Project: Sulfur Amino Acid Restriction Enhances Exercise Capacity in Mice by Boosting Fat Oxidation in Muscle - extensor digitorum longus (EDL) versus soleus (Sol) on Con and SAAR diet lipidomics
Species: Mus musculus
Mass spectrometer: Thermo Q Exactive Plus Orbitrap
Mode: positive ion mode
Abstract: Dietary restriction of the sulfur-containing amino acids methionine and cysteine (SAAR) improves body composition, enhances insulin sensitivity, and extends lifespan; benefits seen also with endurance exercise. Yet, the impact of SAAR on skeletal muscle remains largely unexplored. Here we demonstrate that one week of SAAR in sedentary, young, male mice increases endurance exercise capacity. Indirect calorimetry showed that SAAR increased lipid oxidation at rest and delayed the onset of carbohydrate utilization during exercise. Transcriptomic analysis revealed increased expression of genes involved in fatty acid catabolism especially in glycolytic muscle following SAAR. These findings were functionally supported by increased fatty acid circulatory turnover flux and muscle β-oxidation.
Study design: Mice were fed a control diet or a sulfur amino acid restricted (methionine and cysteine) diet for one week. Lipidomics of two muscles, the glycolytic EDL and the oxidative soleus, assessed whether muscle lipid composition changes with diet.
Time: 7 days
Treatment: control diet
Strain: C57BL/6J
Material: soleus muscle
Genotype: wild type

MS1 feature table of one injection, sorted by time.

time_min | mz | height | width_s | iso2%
11.94 | 473.317 | 4.8e5 | 10 | -
11.94 | 420.404 | 2.7e5 | 8 | -
11.94 | 560.422 | 2.4e5 | 7 | -
11.96 | 576.417 | 4.1e5 | 6 | -
11.99 | 489.312 | 7.7e5 | 10 | -
11.99 | 252.021 | 3.7e5 | 10 | -
11.99 | 564.534 | 2.8e5 | 15 | -
12.01 | 697.658 | 1.9e6 | 13 | 9
12.01 | 658.292 | 3.5e5 | 10 | -
12.01 | 332.157 | 3.2e5 | 10 | -
12.01 | 254.018 | 2.5e5 | 8 | -
12.03 | 964.614 | 2.1e6 | 8 | 17
12.03 | 444.368 | 9.1e5 | 8 | -
12.03 | 531.281 | 7.4e5 | 11 | -
12.03 | 950.635 | 7.1e5 | 10 | -
12.03 | 355.299 | 5.6e5 | 129 | -
12.03 | 345.314 | 5.2e5 | 84 | -
12.03 | 445.328 | 4.3e5 | 7 | -
12.03 | 526.316 | 4.2e5 | 15 | -
12.03 | 484.377 | 3.7e5 | 11 | -
12.03 | 698.285 | 3.6e5 | 7 | -
12.03 | 564.366 | 3.6e5 | 6 | -
12.03 | 477.319 | 3.4e5 | 6 | -
12.03 | 336.287 | 3.1e5 | 6 | -
12.03 | 491.101 | 3.0e5 | 7 | -
12.03 | 403.356 | 2.9e5 | 80 | -
12.03 | 418.222 | 2.9e5 | 17 | -
12.03 | 405.298 | 2.9e5 | 17 | -
12.03 | 428.313 | 2.7e5 | 6 | -
12.03 | 269.099 | 2.7e5 | 12 | -
12.03 | 548.307 | 2.7e5 | 11 | -
12.03 | 404.315 | 2.6e5 | 10 | -
12.03 | 882.244 | 2.6e5 | 15 | -
12.03 | 677.357 | 2.6e5 | 11 | -
12.03 | 423.346 | 2.4e5 | 11 | -
12.05 | 704.634 | 2.4e6 | 11 | -
12.05 | 848.579 | 2.4e6 | 11 | 26
12.05 | 888.572 | 2.4e6 | 8 | 14
12.05 | 553.262 | 2.1e6 | 8 | -
12.05 | 421.328 | 1.8e6 | 8 | 20
12.05 | 423.213 | 1.5e6 | 11 | -
12.05 | 969.569 | 1.3e6 | 8 | 19
12.05 | 393.297 | 1.2e6 | 15 | 21
12.05 | 449.323 | 1.2e6 | 8 | -
12.05 | 707.605 | 1.1e6 | 10 | -
12.05 | 870.562 | 9.8e5 | 8 | 26
12.05 | 359.330 | 9.1e5 | 52 | -
12.05 | 363.286 | 8.5e5 | 8 | -
12.05 | 513.270 | 6.8e5 | 11 | -
12.05 | 376.297 | 6.1e5 | 10 | -
12.05 | 439.356 | 5.7e5 | 17 | -
12.05 | 517.459 | 5.2e5 | 10 | -
12.05 | 955.589 | 4.9e5 | 8 | -
12.05 | 840.573 | 4.7e5 | 10 | -
12.05 | 451.339 | 4.6e5 | 8 | -
12.05 | 467.205 | 4.5e5 | 8 | -
12.05 | 487.375 | 4.4e5 | 8 | -
12.05 | 427.356 | 4.4e5 | 98 | -
12.05 | 467.349 | 4.3e5 | 10 | -
12.05 | 460.363 | 4.2e5 | 11 | -
12.05 | 433.292 | 4.1e5 | 10 | -
12.05 | 479.349 | 4.0e5 | 11 | -
12.05 | 358.308 | 4.0e5 | 10 | -
12.05 | 844.546 | 3.8e5 | 11 | -
12.05 | 820.547 | 3.8e5 | 10 | -
12.05 | 506.360 | 3.8e5 | 7 | -
12.05 | 573.485 | 3.7e5 | 10 | -
12.05 | 449.338 | 3.7e5 | 11 | -
12.05 | 721.584 | 3.6e5 | 10 | -
12.05 | 465.318 | 3.4e5 | 7 | -
12.05 | 251.164 | 3.4e5 | 21 | -
12.05 | 718.617 | 3.3e5 | 29 | -
12.05 | 433.328 | 3.2e5 | 8 | -
12.05 | 553.390 | 3.1e5 | 11 | -
12.05 | 461.338 | 3.0e5 | 10 | -
12.05 | 399.323 | 2.9e5 | 11 | -
12.05 | 507.365 | 2.7e5 | 6 | -
12.05 | 469.365 | 2.5e5 | 8 | -
12.05 | 416.373 | 2.5e5 | 10 | -
12.05 | 453.370 | 2.5e5 | 10 | -
12.08 | 822.186 | 1.5e6 | 12 | 14
12.08 | 822.563 | 1.4e6 | 12 | 27
12.08 | 463.354 | 1.3e6 | 10 | -
12.08 | 842.590 | 1.2e6 | 10 | 17
12.08 | 483.271 | 1.1e6 | 12 | -
12.08 | 465.370 | 9.9e5 | 10 | -
12.08 | 850.250 | 9.9e5 | 10 | 62
12.08 | 864.572 | 8.9e5 | 8 | -
12.08 | 363.156 | 8.8e5 | 11 | -
12.08 | 702.507 | 7.8e5 | 12 | -
12.08 | 739.574 | 7.2e5 | 10 | -
12.08 | 762.128 | 7.0e5 | 12 | -
12.08 | 321.239 | 6.7e5 | 11 | -
12.08 | 471.214 | 5.7e5 | 11 | -
12.08 | 724.488 | 5.5e5 | 10 | -
12.08 | 377.302 | 5.4e5 | 11 | -
12.08 | 451.354 | 5.4e5 | 11 | -
12.08 | 774.563 | 5.2e5 | 10 | -
12.08 | 568.530 | 5.0e5 | 15 | -
12.08 | 332.292 | 5.0e5 | 10 | -
12.08 | 266.172 | 4.6e5 | 11 | -
12.08 | 751.631 | 4.3e5 | 10 | -
12.08 | 481.365 | 4.3e5 | 11 | -
12.08 | 259.169 | 4.2e5 | 15 | -
12.08 | 397.307 | 4.2e5 | 11 | -
12.08 | 726.506 | 3.6e5 | 10 | -
12.08 | 487.448 | 3.6e5 | 7 | -
12.08 | 304.261 | 3.2e5 | 10 | -
12.08 | 605.511 | 3.2e5 | 10 | -
12.08 | 463.136 | 3.2e5 | 10 | -
12.08 | 477.333 | 3.1e5 | 11 | -
12.08 | 389.339 | 3.1e5 | 15 | -
12.08 | 557.489 | 2.9e5 | 6 | -
12.08 | 820.191 | 2.9e5 | 12 | -
12.08 | 796.546 | 2.8e5 | 7 | -
12.08 | 739.594 | 2.8e5 | 15 | -
12.08 | 826.594 | 2.7e5 | 8 | -
12.08 | 379.296 | 2.7e5 | 10 | -
12.08 | 437.339 | 2.6e5 | 12 | -
12.08 | 467.385 | 2.6e5 | 11 | -
12.08 | 477.355 | 2.5e5 | 12 | -
12.08 | 447.323 | 2.5e5 | 8 | -
12.08 | 670.253 | 2.5e5 | 6 | -
12.10 | 358.200 | 2.3e6 | 143 | -
12.10 | 585.240 | 1.6e6 | 8 | -
12.10 | 407.312 | 1.1e6 | 11 | -
12.10 | 800.579 | 9.5e5 | 10 | -
12.10 | 357.314 | 8.9e5 | 90 | -
12.10 | 465.466 | 7.2e5 | 11 | -
12.10 | 435.344 | 6.1e5 | 10 | -
12.10 | 590.195 | 6.0e5 | 8 | -
12.10 | 482.493 | 5.7e5 | 11 | -
12.10 | 385.245 | 5.4e5 | 8 | -
12.10 | 433.365 | 5.3e5 | 11 | -
12.10 | 343.299 | 4.8e5 | 28 | -
12.10 | 570.545 | 4.4e5 | 12 | -
12.10 | 533.884 | 4.3e5 | 14 | -
12.10 | 593.942 | 4.1e5 | 12 | -
12.10 | 587.501 | 3.6e5 | 11 | -
12.10 | 678.298 | 3.5e5 | 7 | -
12.10 | 441.297 | 3.4e5 | 36 | -
12.10 | 293.208 | 3.4e5 | 12 | -
12.10 | 521.075 | 3.0e5 | 7 | -
12.10 | 381.167 | 2.9e5 | 17 | -
12.10 | 309.203 | 2.7e5 | 10 | -
12.12 | 824.543 | 1.4e6 | 15 | 13
12.12 | 418.258 | 1.3e6 | 34 | -
12.12 | 499.093 | 6.8e5 | 10 | -
12.12 | 846.525 | 6.6e5 | 10 | -
12.12 | 447.381 | 6.5e5 | 11 | -
12.12 | 466.258 | 6.2e5 | 17 | -
12.12 | 329.242 | 5.8e5 | 14 | -
12.12 | 501.090 | 5.1e5 | 10 | -
12.12 | 697.525 | 4.6e5 | 6 | -
12.12 | 326.341 | 4.5e5 | 8 | -
12.12 | 355.320 | 3.7e5 | 10 | -
12.12 | 512.300 | 3.7e5 | 32 | -
12.12 | 479.319 | 3.6e5 | 29 | -
12.12 | 425.377 | 3.4e5 | 26 | -
12.12 | 428.373 | 3.2e5 | 18 | -
12.12 | 489.356 | 3.2e5 | 14 | -
12.12 | 645.470 | 2.8e5 | 10 | -
12.12 | 339.325 | 2.7e5 | 22 | -
12.12 | 503.480 | 2.5e5 | 8 | -
12.12 | 341.304 | 2.5e5 | 17 | -
12.15 | 675.543 | 1.0e6 | 10 | -
12.15 | 365.302 | 6.7e5 | 14 | -
12.15 | 717.613 | 6.5e5 | 32 | -
12.15 | 814.559 | 3.1e5 | 14 | -
12.17 | 367.155 | 4.3e5 | 10 | -
12.19 | 449.435 | 6.8e5 | 13 | -
12.19 | 552.535 | 4.2e5 | 38 | -
12.19 | 623.386 | 3.5e5 | 10 | -
12.19 | 660.605 | 3.5e5 | 17 | -
12.19 | 466.461 | 3.5e5 | 11 | -
12.19 | 494.493 | 3.0e5 | 13 | -
12.22 | 676.303 | 3.9e5 | 10 | -
12.22 | 716.228 | 3.7e5 | 8 | -
12.22 | 798.691 | 2.7e5 | 25 | -
12.22 | 463.487 | 2.5e5 | 14 | -
12.24 | 724.728 | 6.0e5 | 8 | -
12.24 | 860.744 | 3.4e5 | 58 | -
12.24 | 902.575 | 3.2e5 | 8 | -
12.24 | 496.414 | 2.9e5 | 8 | 51
12.26 | 806.532 | 9.0e5 | 18 | -
12.26 | 575.503 | 5.1e5 | 11 | -
12.26 | 488.394 | 5.0e5 | 11 | -
12.26 | 608.464 | 3.9e5 | 10 | -
12.26 | 486.357 | 3.9e5 | 10 | -
12.26 | 458.383 | 3.7e5 | 11 | -
12.26 | 747.516 | 3.4e5 | 8 | -
12.26 | 353.304 | 3.2e5 | 8 | -
12.26 | 542.493 | 2.5e5 | 44 | -
12.29 | 478.388 | 9.7e5 | 48 | -
12.29 | 764.542 | 9.4e5 | 8 | -
12.29 | 354.372 | 4.7e5 | 8 | -
12.29 | 547.508 | 3.3e5 | 17 | -
12.29 | 452.409 | 3.1e5 | 11 | -
12.31 | 678.506 | 2.0e6 | 11 | 9
12.31 | 715.645 | 1.8e6 | 11 | -
12.31 | 756.696 | 1.5e6 | 14 | -
12.31 | 702.647 | 1.2e6 | 11 | 14
12.31 | 730.681 | 8.8e5 | 11 | -
12.31 | 758.713 | 8.3e5 | 13 | -
12.31 | 739.645 | 3.7e5 | 11 | -
12.31 | 816.718 | 2.9e5 | 15 | -
12.31 | 910.543 | 2.9e5 | 10 | -
12.33 | 419.315 | 2.5e6 | 30 | -
12.33 | 639.581 | 1.1e6 | 10 | 18
12.33 | 461.398 | 6.7e5 | 10 | -
12.33 | 431.387 | 4.3e5 | 80 | -
12.33 | 674.287 | 3.4e5 | 13 | -
12.33 | 675.622 | 3.1e5 | 10 | -
12.33 | 802.702 | 3.1e5 | 10 | -
12.33 | 691.313 | 3.0e5 | 8 | -
12.33 | 610.576 | 2.9e5 | 27 | -
12.36 | 441.372 | 2.1e6 | 55 | -
12.36 | 393.335 | 5.5e5 | 10 | -
12.36 | 417.372 | 4.6e5 | 79 | -
12.36 | 518.420 | 4.1e5 | 17 | -
12.36 | 505.352 | 3.8e5 | 8 | -
12.36 | 465.477 | 3.6e5 | 8 | -
12.36 | 442.388 | 3.4e5 | 11 | -
12.38 | 477.466 | 2.1e6 | 10 | -
12.38 | 535.883 | 1.6e6 | 23 | -
12.38 | 555.889 | 1.0e6 | 42 | -
12.38 | 595.941 | 9.5e5 | 35 | -
12.38 | 531.474 | 6.9e5 | 10 | -
12.38 | 509.492 | 5.6e5 | 10 | -
12.38 | 528.477 | 4.4e5 | 42 | -
12.38 | 657.993 | 4.1e5 | 17 | -
12.38 | 405.372 | 3.6e5 | 86 | -
12.38 | 453.477 | 3.3e5 | 10 | -
12.38 | 419.387 | 3.1e5 | 80 | -
12.38 | 553.894 | 2.7e5 | 18 | -
12.40 | 463.377 | 1.2e6 | 10 | -
12.40 | 605.299 | 5.7e5 | 10 | -
12.40 | 526.519 | 3.4e5 | 11 | -
12.40 | 468.477 | 3.4e5 | 13 | -
12.40 | 362.305 | 3.4e5 | 10 | -
12.40 | 847.732 | 2.8e5 | 46 | -
12.40 | 550.482 | 2.5e5 | 10 | -
12.43 | 549.523 | 7.6e5 | 16 | -
12.43 | 753.722 | 3.8e5 | 7 | -
12.45 | 487.461 | 2.3e6 | 10 | 6
12.45 | 461.446 | 2.3e6 | 10 | 9
12.45 | 775.708 | 2.0e6 | 10 | 13
12.45 | 489.477 | 2.0e6 | 8 | 24
12.45 | 566.550 | 1.3e6 | 16 | -
12.45 | 410.338 | 1.1e6 | 10 | -
12.45 | 433.414 | 9.7e5 | 10 | 12
12.45 | 501.463 | 7.1e5 | 11 | -
12.45 | 578.586 | 6.5e5 | 10 | -
12.45 | 752.521 | 6.4e5 | 11 | -
12.45 | 524.539 | 5.4e5 | 10 | -
12.45 | 552.571 | 4.5e5 | 11 | -
12.45 | 451.450 | 3.8e5 | 17 | -
12.45 | 446.409 | 3.4e5 | 10 | -
12.45 | 723.540 | 3.1e5 | 13 | -
12.45 | 561.535 | 2.8e5 | 8 | -
12.45 | 866.831 | 2.7e5 | 6 | -
12.45 | 470.410 | 2.7e5 | 7 | -
12.45 | 537.535 | 2.7e5 | 11 | -
12.45 | 516.477 | 2.5e5 | 44 | -
12.45 | 314.305 | 2.5e5 | 7 | -
12.47 | 636.628 | 8.9e5 | 14 | -
12.47 | 566.586 | 8.7e5 | 10 | -
12.47 | 838.558 | 8.3e5 | 11 | 21
12.47 | 650.644 | 3.5e5 | 14 | -
12.47 | 834.527 | 2.5e5 | 20 | -
12.50 | 443.387 | 1.7e6 | 52 | -
12.50 | 530.493 | 4.6e5 | 30 | -
12.50 | 622.612 | 2.8e5 | 17 | -
12.50 | 790.558 | 2.6e5 | 13 | -
12.52 | 445.367 | 1.2e6 | 13 | -
12.52 | 980.645 | 1.0e6 | 10 | 22
12.52 | 826.536 | 2.7e5 | 10 | -
12.52 | 992.739 | 2.5e5 | 23 | -
12.57 | 790.729 | 5.9e5 | 45 | -
12.59 | 663.639 | 1.0e6 | 13 | -
12.59 | 726.503 | 6.2e5 | 13 | -
12.59 | 721.584 | 3.4e5 | 10 | -
12.59 | 551.503 | 2.7e5 | 10 | -
12.62 | 428.373 | 4.1e5 | 10 | -
12.62 | 950.634 | 2.8e5 | 10 | -
12.64 | 682.459 | 5.8e5 | 10 | -
12.64 | 752.537 | 5.5e5 | 13 | -
12.64 | 665.432 | 4.9e5 | 11 | -
12.64 | 824.519 | 3.0e5 | 14 | -
12.66 | 423.361 | 7.2e5 | 15 | -
12.66 | 472.399 | 6.1e5 | 14 | -
12.66 | 461.398 | 4.7e5 | 11 | -
12.66 | 421.328 | 4.5e5 | 8 | -
12.66 | 939.595 | 4.0e5 | 10 | -
12.66 | 676.302 | 3.6e5 | 10 | -
12.66 | 764.537 | 3.3e5 | 13 | -
12.66 | 865.569 | 2.5e5 | 11 | -
12.69 | 647.422 | 1.3e6 | 14 | 13
12.69 | 383.330 | 9.3e5 | 30 | -
12.69 | 399.346 | 6.8e5 | 11 | -
12.69 | 782.712 | 5.6e5 | 14 | -
12.69 | 353.341 | 5.1e5 | 13 | -
12.69 | 728.665 | 3.9e5 | 14 | -
12.69 | 441.393 | 3.6e5 | 10 | -
12.69 | 624.592 | 3.3e5 | 32 | -
12.71 | 770.712 | 1.0e6 | 15 | -
12.71 | 705.589 | 5.2e5 | 14 | -
12.71 | 488.394 | 3.7e5 | 10 | -
12.71 | 412.341 | 3.2e5 | 8 | -
12.73 | 522.597 | 1.5e6 | 10 | -
12.73 | 506.362 | 4.3e5 | 10 | -
12.73 | 741.551 | 3.4e5 | 10 | -
12.73 | 741.660 | 3.3e5 | 15 | -
12.76 | 411.361 | 1.6e6 | 11 | -
12.76 | 395.387 | 6.8e5 | 38 | -
12.76 | 780.530 | 5.9e5 | 6 | -
12.76 | 431.351 | 5.9e5 | 11 | -
12.76 | 444.391 | 5.3e5 | 53 | -
12.76 | 790.536 | 4.7e5 | 25 | -
12.76 | 561.560 | 4.2e5 | 10 | -
12.76 | 748.682 | 3.3e5 | 56 | -
12.78 | 749.532 | 2.2e6 | 10 | 12
12.78 | 681.427 | 1.6e6 | 10 | 10
12.78 | 771.513 | 1.3e6 | 8 | -
12.78 | 768.532 | 9.2e5 | 10 | 16
12.78 | 671.608 | 7.0e5 | 13 | -
12.78 | 866.590 | 6.8e5 | 13 | -
12.78 | 433.330 | 5.9e5 | 21 | -
12.78 | 726.485 | 4.2e5 | 8 | -
12.78 | 925.270 | 4.1e5 | 10 | 40
12.78 | 924.269 | 4.1e5 | 10 | -
12.78 | 492.404 | 3.8e5 | 44 | -
12.78 | 793.495 | 2.8e5 | 8 | -
12.78 | 754.517 | 2.6e5 | 8 | -
12.78 | 703.409 | 2.5e5 | 7 | -
12.80 | 728.521 | 1.9e6 | 10 | -
12.80 | 692.522 | 7.0e5 | 11 | -
12.80 | 374.305 | 6.8e5 | 10 | -
12.83 | 746.676 | 2.4e6 | 55 | -
12.83 | 789.726 | 2.1e6 | 58 | -
12.83 | 742.479 | 3.0e5 | 13 | -
12.83 | 674.287 | 2.8e5 | 10 | -
12.85 | 340.356 | 2.4e6 | 10 | -
12.85 | 774.707 | 1.5e6 | 59 | -
12.85 | 880.589 | 1.4e6 | 10 | 15
12.85 | 665.596 | 6.1e5 | 56 | -
12.85 | 797.687 | 5.6e5 | 38 | -
12.85 | 790.702 | 4.7e5 | 56 | -
12.85 | 850.595 | 4.0e5 | 27 | -
12.85 | 413.362 | 3.5e5 | 10 | -
12.85 | 822.563 | 3.4e5 | 13 | -
12.85 | 885.545 | 2.8e5 | 8 | -
12.87 | 651.534 | 7.8e5 | 14 | -
12.87 | 911.564 | 7.8e5 | 11 | 20
12.87 | 603.534 | 6.6e5 | 13 | -
12.87 | 863.563 | 6.1e5 | 11 | -
12.87 | 933.545 | 4.4e5 | 11 | -
12.87 | 584.524 | 3.3e5 | 15 | -
12.87 | 742.537 | 2.9e5 | 25 | -
12.90 | 887.563 | 2.1e6 | 11 | 15
12.90 | 627.533 | 1.9e6 | 11 | 11
12.90 | 781.546 | 1.6e6 | 6 | -
12.90 | 909.545 | 9.2e5 | 11 | -
12.90 | 445.403 | 5.8e5 | 80 | -
12.92 | 852.552 | 2.0e6 | 11 | 16
12.92 | 752.519 | 1.4e6 | 15 | -
12.94 | 649.401 | 1.0e6 | 11 | -
12.94 | 850.534 | 5.6e5 | 14 | -
12.94 | 385.345 | 5.2e5 | 29 | -
12.97 | 679.448 | 1.1e6 | 10 | 12
12.97 | 776.520 | 5.3e5 | 13 | -
12.97 | 355.320 | 4.5e5 | 11 | -
12.97 | 666.427 | 3.3e5 | 10 | -
12.99 | 782.545 | 1.6e6 | 8 | 12
12.99 | 366.372 | 1.2e6 | 11 | -
12.99 | 794.546 | 1.1e6 | 11 | -
12.99 | 740.499 | 8.0e5 | 8 | -
12.99 | 768.531 | 7.9e5 | 10 | -
12.99 | 753.495 | 7.3e5 | 10 | 38
12.99 | 409.403 | 6.2e5 | 38 | -
12.99 | 796.564 | 6.0e5 | 8 | -
12.99 | 791.510 | 5.1e5 | 8 | -
12.99 | 717.424 | 4.4e5 | 10 | -
12.99 | 777.496 | 4.4e5 | 8 | -
12.99 | 812.558 | 3.6e5 | 8 | -
12.99 | 594.581 | 3.5e5 | 20 | -
12.99 | 724.506 | 2.9e5 | 8 | -
12.99 | 784.526 | 2.7e5 | 8 | -
13.01 | 858.523 | 1.4e6 | 10 | 18
13.01 | 369.335 | 9.4e5 | 8 | -
13.01 | 816.552 | 6.9e5 | 11 | -
13.01 | 418.330 | 6.5e5 | 10 | -
13.01 | 788.542 | 6.1e5 | 13 | -
13.01 | 407.351 | 4.6e5 | 7 | -
13.01 | 517.388 | 3.5e5 | 8 | -
13.01 | 469.364 | 3.5e5 | 8 | -
13.01 | 367.356 | 3.4e5 | 8 | -
13.01 | 493.388 | 3.1e5 | 10 | -
13.01 | 851.538 | 2.6e5 | 15 | -
13.01 | 880.506 | 2.5e5 | 7 | -
